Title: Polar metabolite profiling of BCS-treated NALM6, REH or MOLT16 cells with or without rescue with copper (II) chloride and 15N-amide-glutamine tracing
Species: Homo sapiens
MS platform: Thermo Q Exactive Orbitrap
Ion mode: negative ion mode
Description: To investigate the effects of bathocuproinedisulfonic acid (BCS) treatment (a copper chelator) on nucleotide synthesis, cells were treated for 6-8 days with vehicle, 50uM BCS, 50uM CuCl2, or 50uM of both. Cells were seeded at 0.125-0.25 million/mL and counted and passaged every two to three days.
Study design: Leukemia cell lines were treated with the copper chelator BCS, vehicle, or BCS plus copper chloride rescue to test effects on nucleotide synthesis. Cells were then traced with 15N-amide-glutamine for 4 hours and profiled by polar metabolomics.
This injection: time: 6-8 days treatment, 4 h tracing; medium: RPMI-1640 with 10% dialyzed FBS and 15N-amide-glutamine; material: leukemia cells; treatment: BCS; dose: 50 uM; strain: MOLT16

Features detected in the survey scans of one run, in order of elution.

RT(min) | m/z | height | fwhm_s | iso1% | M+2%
4.58 | 215.988 | 2.3e6 | 28 | - | -
4.58 | 233.978 | 1.8e6 | 12 | - | -
4.58 | 259.966 | 1.7e6 | 7 | - | -
4.58 | 126.988 | 1.2e6 | 6 | - | -
4.61 | 217.983 | 1.3e6 | 6 | - | -
4.63 | 108.005 | 1.5e6 | 6 | - | -
4.63 | 230.080 | 1.4e6 | 7 | - | -
4.67 | 364.992 | 2.0e6 | 11 | - | -
4.68 | 140.992 | 1.9e6 | 10 | - | -
4.68 | 258.021 | 1.7e6 | 16 | - | -
4.68 | 201.998 | 1.6e6 | 7 | - | -
4.68 | 259.869 | 1.1e6 | 9 | - | -
4.70 | 258.029 | 1.7e6 | 10 | - | -
4.70 | 154.997 | 2.2e6 | 10 | - | -
4.70 | 147.016 | 1.8e6 | 6 | - | -
4.70 | 306.842 | 1.6e6 | 13 | - | -
4.70 | 257.935 | 1.6e6 | 3 | - | -
4.70 | 197.007 | 1.6e6 | 6 | - | -
4.72 | 395.016 | 1.7e6 | 9 | - | -
4.72 | 277.990 | 1.7e6 | 7 | - | -
4.72 | 255.237 | 6.2e5 | 17 | - | -
4.73 | 194.012 | 1.5e6 | 7 | - | -
4.73 | 380.986 | 1.5e6 | 4 | - | -
4.75 | 261.990 | 1.9e6 | 19 | - | -
4.75 | 274.001 | 1.5e6 | 3 | - | -
4.75 | 76.748 | 9.9e5 | 6 | - | -
4.77 | 230.996 | 1.5e6 | 22 | - | -
4.80 | 307.131 | 1.8e6 | 19 | - | -
4.82 | 258.874 | 1.6e6 | 25 | - | -
4.82 | 78.906 | 1.3e6 | 9 | - | -
4.85 | 140.992 | 2.1e6 | 10 | - | -
4.85 | 259.868 | 1.4e6 | 6 | - | -
4.85 | 302.015 | 1.1e6 | 13 | - | -
4.87 | 217.983 | 1.7e6 | 22 | - | -
4.87 | 286.972 | 1.6e6 | 9 | - | -
4.87 | 310.986 | 1.5e6 | 9 | - | -
4.87 | 338.958 | 1.4e6 | 4 | - | -
4.87 | 76.748 | 1.3e6 | 9 | - | -
4.91 | 394.924 | 1.8e6 | 9 | - | -
4.91 | 396.178 | 8.2e5 | 6 | - | -
